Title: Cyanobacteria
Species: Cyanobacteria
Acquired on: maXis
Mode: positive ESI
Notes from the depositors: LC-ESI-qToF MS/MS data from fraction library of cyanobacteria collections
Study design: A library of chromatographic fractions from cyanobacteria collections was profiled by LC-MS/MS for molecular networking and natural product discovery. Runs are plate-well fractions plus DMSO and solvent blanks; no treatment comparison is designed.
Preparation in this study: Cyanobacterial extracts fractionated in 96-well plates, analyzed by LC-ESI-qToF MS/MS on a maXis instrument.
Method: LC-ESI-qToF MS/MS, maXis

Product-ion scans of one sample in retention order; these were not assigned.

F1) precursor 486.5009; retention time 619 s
mz:158.9679 ab:592
mz:180.1884 ab:658
mz:197.9671 ab:526
mz:201.0360 ab:566
mz:202.1264 ab:540
mz:224.1192 ab:552
mz:226.9549 ab:1000
mz:261.1342 ab:592
mz:266.1546 ab:829
mz:281.9334 ab:658
mz:303.8867 ab:552
mz:306.6783 ab:579
mz:329.1815 ab:540
mz:336.2549 ab:829
mz:337.0215 ab:513
mz:351.9660 ab:658
mz:354.8799 ab:526
mz:374.2031 ab:552
mz:374.2361 ab:513
mz:375.3857 ab:816
mz:419.2609 ab:566
mz:442.8631 ab:671
mz:453.2742 ab:605
mz:463.2536 ab:526
mz:464.2605 ab:618
mz:466.2820 ab:579
mz:467.7998 ab:671
mz:481.5455 ab:566

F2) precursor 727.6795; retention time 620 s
mz:185.1226 ab:406
mz:199.1697 ab:387
mz:213.0387 ab:538
mz:218.9131 ab:349
mz:219.9535 ab:349
mz:226.9532 ab:1000
mz:241.1687 ab:528
mz:321.1695 ab:377
mz:346.2629 ab:415
mz:362.9271 ab:358
mz:391.2826 ab:358
mz:456.8518 ab:424
mz:458.8528 ab:349
mz:497.7599 ab:387
mz:524.8555 ab:377
mz:546.2888 ab:424
mz:561.3517 ab:519
mz:572.5607 ab:368
mz:593.8169 ab:349
mz:619.9556 ab:349
mz:660.4722 ab:396
mz:660.7893 ab:444
mz:685.4326 ab:538
mz:686.4536 ab:509
mz:691.4410 ab:349
mz:723.5099 ab:444
mz:725.3522 ab:509
mz:726.1501 ab:377

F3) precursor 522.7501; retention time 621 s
mz:184.8966 ab:484
mz:199.1023 ab:452
mz:225.9128 ab:462
mz:252.8736 ab:312
mz:254.2733 ab:548
mz:260.8415 ab:419
mz:268.2848 ab:408
mz:270.3157 ab:946
mz:270.9703 ab:408
mz:319.8871 ab:398
mz:320.8741 ab:1000
mz:322.8512 ab:387
mz:362.9308 ab:376
mz:365.7222 ab:538
mz:377.3269 ab:398
mz:388.8556 ab:408
mz:406.8625 ab:559
mz:418.1409 ab:387
mz:441.3106 ab:462
mz:477.3582 ab:505
mz:485.8158 ab:462
mz:487.3338 ab:376
mz:503.3128 ab:624
mz:504.2997 ab:408
mz:508.4527 ab:452
mz:520.4932 ab:430
mz:520.5861 ab:839

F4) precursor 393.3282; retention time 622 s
mz:149.0262 ab:1000
mz:151.0269 ab:511
mz:158.9705 ab:522
mz:225.1690 ab:622
mz:226.9517 ab:489
mz:229.8446 ab:466
mz:241.2153 ab:433
mz:255.0515 ab:444
mz:257.0349 ab:455
mz:257.1594 ab:478
mz:322.2477 ab:422
mz:322.8694 ab:422
mz:351.1535 ab:444
mz:372.8688 ab:389
mz:377.2848 ab:466
mz:390.2640 ab:422
mz:391.1508 ab:522
mz:391.1900 ab:344
mz:391.2951 ab:689

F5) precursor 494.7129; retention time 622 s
mz:90.9927 ab:645
mz:135.0004 ab:505
mz:146.0679 ab:402
mz:156.9499 ab:346
mz:158.9612 ab:701
mz:218.8603 ab:439
mz:220.9345 ab:346
mz:226.9520 ab:1000
mz:242.2862 ab:364
mz:270.3323 ab:374
mz:288.9277 ab:383
mz:310.8318 ab:364
mz:357.9187 ab:364
mz:362.9350 ab:336
mz:387.2707 ab:430
mz:404.2225 ab:477
mz:409.1860 ab:495
mz:423.3039 ab:421
mz:427.2841 ab:617
mz:428.2923 ab:467
mz:430.9221 ab:336
mz:453.7959 ab:430
mz:455.1375 ab:813
mz:455.3221 ab:477
mz:492.2315 ab:374
mz:492.2977 ab:346
mz:492.9071 ab:430
mz:493.1966 ab:346

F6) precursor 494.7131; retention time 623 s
mz:158.0135 ab:211
mz:158.9664 ab:188
mz:197.1839 ab:193
mz:226.9524 ab:1000
mz:242.2855 ab:312
mz:270.3147 ab:252
mz:270.9822 ab:193
mz:279.8125 ab:207
mz:288.9265 ab:202
mz:312.1624 ab:229
mz:326.3428 ab:202
mz:357.1396 ab:188
mz:362.9219 ab:344
mz:393.1225 ab:207
mz:411.2046 ab:239
mz:413.2810 ab:211
mz:424.2743 ab:229
mz:425.1313 ab:207
mz:460.3031 ab:239
mz:462.1106 ab:202
mz:463.2787 ab:197
mz:465.7791 ab:184
mz:491.2912 ab:188
mz:491.7853 ab:234
mz:491.8250 ab:184
mz:492.2796 ab:298
mz:492.3167 ab:239
mz:492.5538 ab:344

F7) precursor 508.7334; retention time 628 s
mz:158.9672 ab:736
mz:243.9507 ab:717
mz:256.2817 ab:736
mz:260.8857 ab:792
mz:264.1935 ab:868
mz:270.3215 ab:774
mz:272.3272 ab:924
mz:284.3027 ab:849
mz:287.1446 ab:698
mz:306.8972 ab:736
mz:307.9887 ab:792
mz:308.8798 ab:868
mz:339.0506 ab:754
mz:376.4143 ab:943
mz:410.2033 ab:905
mz:411.1267 ab:868
mz:433.7888 ab:1000
mz:442.8573 ab:792
mz:444.8484 ab:736
mz:461.1730 ab:754
mz:462.2632 ab:792
mz:463.2562 ab:868
mz:471.1112 ab:698
mz:489.7519 ab:736
mz:492.5431 ab:792
mz:503.5952 ab:943
mz:505.2764 ab:792
mz:506.1882 ab:924

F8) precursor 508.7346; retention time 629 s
mz:94.0256 ab:764
mz:133.9778 ab:528
mz:159.1632 ab:889
mz:185.8892 ab:556
mz:200.9592 ab:681
mz:233.8004 ab:625
mz:235.9287 ab:722
mz:258.2733 ab:570
mz:262.8823 ab:514
mz:270.3127 ab:695
mz:273.7807 ab:778
mz:277.8152 ab:528
mz:318.7843 ab:625
mz:327.2053 ab:514
mz:359.3532 ab:542
mz:370.2137 ab:695
mz:372.1750 ab:500
mz:378.1963 ab:708
mz:397.3740 ab:570
mz:404.1533 ab:500
mz:438.2327 ab:1000
mz:441.2680 ab:584
mz:466.3408 ab:597
mz:467.3436 ab:542
mz:469.8104 ab:500
mz:490.5363 ab:528
mz:491.4137 ab:514
mz:506.8021 ab:556

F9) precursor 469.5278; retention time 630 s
mz:72.0885 ab:276
mz:128.9567 ab:226
mz:153.1588 ab:253
mz:153.1883 ab:170
mz:166.0898 ab:203
mz:172.1147 ab:355
mz:177.1083 ab:207
mz:201.1200 ab:221
mz:226.9512 ab:226
mz:252.8849 ab:175
mz:265.9565 ab:470
mz:267.9584 ab:299
mz:303.0643 ab:198
mz:315.1534 ab:217
mz:331.2124 ab:189
mz:356.8831 ab:184
mz:395.1598 ab:207
mz:398.9898 ab:239
mz:402.8023 ab:276
mz:425.2821 ab:203
mz:427.2964 ab:336
mz:451.3727 ab:212
mz:466.4567 ab:276
mz:466.5390 ab:1000
mz:467.2168 ab:212
mz:467.3271 ab:286
mz:467.5341 ab:737
mz:467.8242 ab:304

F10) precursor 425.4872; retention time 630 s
mz:158.9674 ab:404
mz:232.9917 ab:367
mz:261.1430 ab:330
mz:309.2752 ab:1000
mz:339.0800 ab:339
mz:358.9648 ab:367
mz:408.3278 ab:321
mz:423.2216 ab:275
mz:423.7734 ab:560

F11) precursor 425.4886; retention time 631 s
mz:150.9725 ab:541
mz:163.1894 ab:561
mz:190.0160 ab:459
mz:198.0814 ab:459
mz:258.0396 ab:520
mz:259.8839 ab:388
mz:271.1562 ab:367
mz:287.1209 ab:449
mz:288.9366 ab:327
mz:309.2784 ab:449
mz:312.8226 ab:418
mz:337.1334 ab:408
mz:355.1633 ab:418
mz:357.1459 ab:408
mz:378.1339 ab:500
mz:382.3357 ab:357
mz:386.4590 ab:551
mz:423.1851 ab:612
mz:423.2393 ab:1000
mz:423.2776 ab:388
mz:425.4866 ab:704

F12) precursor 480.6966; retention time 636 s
mz:149.0247 ab:130
mz:171.0408 ab:144
mz:195.1757 ab:141
mz:226.9618 ab:97
mz:256.3026 ab:294
mz:275.9362 ab:97
mz:277.9129 ab:127
mz:308.2909 ab:100
mz:319.1732 ab:105
mz:324.9039 ab:102
mz:341.1475 ab:111
mz:364.9358 ab:97
mz:368.2004 ab:138
mz:371.1635 ab:111
mz:389.8203 ab:116
mz:401.2958 ab:116
mz:411.2253 ab:152
mz:414.8281 ab:100
mz:415.4119 ab:119
mz:441.2941 ab:1000
mz:442.2964 ab:294
mz:442.3358 ab:188
mz:443.2957 ab:136
mz:444.1789 ab:108
mz:453.3081 ab:138
mz:459.2957 ab:105
mz:465.2943 ab:105
mz:478.1763 ab:105
